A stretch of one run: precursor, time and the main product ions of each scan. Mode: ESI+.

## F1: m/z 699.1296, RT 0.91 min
BIG PEAKS:
233.033,251.043,268.018,277.024,295.035,369.041,378.046,417.072,419.051,479.071
MID-SIZE PEAKS:
205.038,215.021,259.014,313.058,329.018,331.070,363.026,371.029,375.061,389.036,393.069,420.052,435.082,461.060,480.079
SMALL PEAKS:
191.021,232.026,247.014,319.033,333.050,345.018,357.053,373.004,373.077,389.072,391.018

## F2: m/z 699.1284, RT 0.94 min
BIG PEAKS:
268.019,277.025,295.036,369.043,378.047,417.074,419.052,479.069
MID-SIZE PEAKS:
215.023,233.033,251.044,259.014,331.072,363.022,371.028,375.062,389.038,391.016,435.084,461.060,480.073
SMALL PEAKS:
269.018,296.036,313.054,319.033,327.041,329.014,333.049,337.042,345.014,357.048,370.048,373.007,373.080,389.077,418.072

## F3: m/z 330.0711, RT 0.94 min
BIG PEAKS:
105.033,149.060,203.021
MID-SIZE PEAKS:
120.007,143.008,144.007,153.011,156.998,157.026,166.004,217.035
SMALL PEAKS:
98.012,125.019,128.022,146.004,148.021,150.061,158.021,158.997,167.029,167.998,171.010,173.012,177.004,180.017,183.022,189.006,191.022,195.018,202.988,205.015,205.039,223.050,233.034,240.040,251.044

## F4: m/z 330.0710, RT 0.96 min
BIG PEAKS:
149.060
MID-SIZE PEAKS:
105.034,120.008,143.010,153.012,157.026,166.000,203.020
SMALL PEAKS:
115.006,128.023,134.002,140.984,144.010,145.011,148.022,150.064,155.008,156.995,158.022,158.996,167.006,167.996,171.014,173.013,177.008,180.017,182.015,185.026,186.991,189.004,191.020,217.033,223.049,240.036,251.047,295.037

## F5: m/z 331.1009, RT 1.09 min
BIG PEAKS:
149.060
MID-SIZE PEAKS:
105.032,150.064
SMALL PEAKS:
106.037,203.057,331.101

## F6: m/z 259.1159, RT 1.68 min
BIG PEAKS:
170.060,188.070
MID-SIZE PEAKS:
115.052,131.001,142.065,149.011
SMALL PEAKS:
167.022,171.062

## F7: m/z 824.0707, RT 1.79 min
BIG PEAKS:
203.052,644.010
MID-SIZE PEAKS:
204.057
SMALL PEAKS:
201.073,622.039,645.020

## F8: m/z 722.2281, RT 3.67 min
BIG PEAKS:
325.071,427.103,607.166
MID-SIZE PEAKS:
326.073,349.070,409.092,428.106,445.112,487.121,608.169
SMALL PEAKS:
283.065,295.059,296.064,327.076,350.075,355.083,379.084,380.082,381.098,391.079,410.095,429.110,433.109,439.098,442.110,446.116,457.115,458.116,475.127,488.131,531.093,544.149,589.156,609.170,621.181,622.026

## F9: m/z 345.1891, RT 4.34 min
BIG PEAKS:
145.027,177.054,273.167,345.188
MID-SIZE PEAKS:
117.034,149.062,151.075,163.076,178.058,274.175,315.055
SMALL PEAKS:
105.034,118.037,135.042,137.061,146.036,147.044,271.153

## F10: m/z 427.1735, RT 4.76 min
BIG PEAKS:
231.139,427.174
MID-SIZE PEAKS:
137.063,247.093
SMALL PEAKS:
149.062,167.071,189.096,232.142,249.145,325.070,371.188,383.114,425.217

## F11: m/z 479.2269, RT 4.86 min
BIG PEAKS:
479.225
MID-SIZE PEAKS:
477.307
SMALL PEAKS:
137.059,149.008,167.020,203.052,301.065,317.172,477.208

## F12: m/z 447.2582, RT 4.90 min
BIG PEAKS:
447.257
MID-SIZE PEAKS:
389.250,445.181
SMALL PEAKS:
133.060,271.052,273.168,363.047

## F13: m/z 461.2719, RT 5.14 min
BIG PEAKS:
389.251,461.273
MID-SIZE PEAKS:
371.211,390.256
SMALL PEAKS:
133.066,167.071

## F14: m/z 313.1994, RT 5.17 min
BIG PEAKS:
149.060,313.199
SMALL PEAKS:
105.034,109.099,121.102,131.000,133.099,147.119,149.009,150.067,161.132,167.022,195.117,271.151,272.154

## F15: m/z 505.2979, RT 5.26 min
BIG PEAKS:
505.298
SMALL PEAKS:
130.998,137.060,149.015,166.981,203.058,287.131,293.049,447.293,503.173

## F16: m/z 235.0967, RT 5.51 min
BIG PEAKS:
178.123
MID-SIZE PEAKS:
109.065,136.112,148.076
SMALL PEAKS:
91.056,108.082,119.069,119.087,121.088,123.044,129.068,131.002,135.105,137.095,149.083,151.045

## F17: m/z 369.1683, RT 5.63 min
BIG PEAKS:
203.105,329.193,369.169
MID-SIZE PEAKS:
166.065,181.084,205.085,217.128,221.034,367.282
SMALL PEAKS:
137.058,139.111,147.081,203.059

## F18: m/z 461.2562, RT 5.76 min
BIG PEAKS:
137.060,251.060,269.070
MID-SIZE PEAKS:
214.077,233.050,264.121,270.074,314.162,327.232
SMALL PEAKS:
138.064,144.043,177.087,185.083,194.058,211.025,234.048,235.098,244.103,252.063,254.045,255.115,271.078,271.169,272.061,285.083,287.040,287.080,291.091,309.104,314.667,315.174,328.236,333.137,351.147,387.119,459.295

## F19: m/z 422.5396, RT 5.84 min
BIG PEAKS:
131.001,137.060,149.012,167.025
MID-SIZE PEAKS:
147.120,325.151,331.951,385.163,393.973

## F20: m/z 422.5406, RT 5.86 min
BIG PEAKS:
131.002,149.013
MID-SIZE PEAKS:
167.021,283.054

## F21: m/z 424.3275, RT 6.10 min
BIG PEAKS:
131.002,149.012,157.121,167.025,283.063,387.236
MID-SIZE PEAKS:
373.963,413.982

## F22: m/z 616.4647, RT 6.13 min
BIG PEAKS:
477.991,540.006,558.018
MID-SIZE PEAKS:
117.092,175.134,331.956,393.971,413.977,415.974,455.997,475.997
SMALL PEAKS:
125.992,233.174,245.938,287.950,289.949,333.948,351.960,395.969,457.981,494.018,616.463

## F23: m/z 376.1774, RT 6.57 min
BIG PEAKS:
149.060,233.082,251.092,301.143,359.186
MID-SIZE PEAKS:
105.034,153.092,207.103,231.066,234.084,299.163,302.145,341.176,360.187
SMALL PEAKS:
107.088,137.059,150.064,165.093,191.031,215.072,219.103,223.098,231.101,249.076,252.094,259.133,271.137,273.152,289.144,290.143,299.131,300.123,317.131,342.178,357.173,359.128

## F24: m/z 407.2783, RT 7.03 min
BIG PEAKS:
367.190,407.278
MID-SIZE PEAKS:
368.192
SMALL PEAKS:
149.016,203.111,249.101,301.178,345.203,405.255

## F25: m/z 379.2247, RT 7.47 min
BIG PEAKS:
193.122
MID-SIZE PEAKS:
194.124,233.154
SMALL PEAKS:
137.060,193.056,234.161,377.269,379.220

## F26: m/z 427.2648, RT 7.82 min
BIG PEAKS:
305.154,427.264
MID-SIZE PEAKS:
359.203
SMALL PEAKS:
107.086,131.004,161.136,193.124,223.056,293.154,306.157,319.174,333.186,341.193,344.179,346.194,347.199,360.204,371.201,372.203,425.243

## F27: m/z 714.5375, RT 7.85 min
BIG PEAKS:
157.123,217.127,337.106,381.211,389.205,395.217,397.233,399.186,417.194,429.228
MID-SIZE PEAKS:
215.164,309.180,338.108,371.190,379.224,385.242,396.221,398.238,399.223,400.192,403.245,418.201,430.229,711.356,711.436,712.375

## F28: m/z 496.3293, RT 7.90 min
BIG PEAKS:
496.328
SMALL PEAKS:
117.091,119.085,147.117,313.189,493.330,493.817,494.329

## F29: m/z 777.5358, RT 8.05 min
BIG PEAKS:
777.535
SMALL PEAKS:
157.123

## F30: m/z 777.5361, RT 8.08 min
BIG PEAKS:
777.534
SMALL PEAKS:
157.123,417.302

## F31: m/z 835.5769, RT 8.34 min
BIG PEAKS:
835.576
SMALL PEAKS:
157.122,365.102

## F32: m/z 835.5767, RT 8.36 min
BIG PEAKS:
835.577
SMALL PEAKS:
157.122

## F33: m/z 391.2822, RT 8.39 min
BIG PEAKS:
149.022,165.092,219.102,259.169,269.154,391.283
MID-SIZE PEAKS:
123.083,147.079,163.041,193.123,209.118,217.123,220.109,265.146,285.146,285.184,287.166,299.203,327.197,345.205,389.269
SMALL PEAKS:
137.100,149.057,161.097,166.088,181.123,207.099,245.147,257.152,270.159,303.194,309.186,317.212,328.198,351.196,373.236

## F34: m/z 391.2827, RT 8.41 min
BIG PEAKS:
391.282
MID-SIZE PEAKS:
193.123,219.103,259.172
SMALL PEAKS:
147.082,165.092,245.158,299.201,351.190,389.261

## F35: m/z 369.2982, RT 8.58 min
BIG PEAKS:
369.299
MID-SIZE PEAKS:
327.233

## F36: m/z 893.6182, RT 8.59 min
BIG PEAKS:
893.619
SMALL PEAKS:
157.124,889.675

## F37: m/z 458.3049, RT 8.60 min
BIG PEAKS:
458.305
SMALL PEAKS:
174.093,455.297,455.800

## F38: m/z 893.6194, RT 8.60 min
BIG PEAKS:
893.620
SMALL PEAKS:
157.122

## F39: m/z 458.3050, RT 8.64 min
BIG PEAKS:
458.306
SMALL PEAKS:
147.081,455.325

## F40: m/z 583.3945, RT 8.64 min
BIG PEAKS:
583.393
SMALL PEAKS:
117.091,175.135,203.053,231.086,313.201,389.255,429.293,447.292,487.323,505.337,506.340,558.021,563.381,580.400,580.888,581.317,581.387

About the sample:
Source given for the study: food metagenome
Instrument: maXis
Extract: ethanol-water
Method: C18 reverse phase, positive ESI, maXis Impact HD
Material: beverage
Data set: GFOP - Food - Plate1-26;28
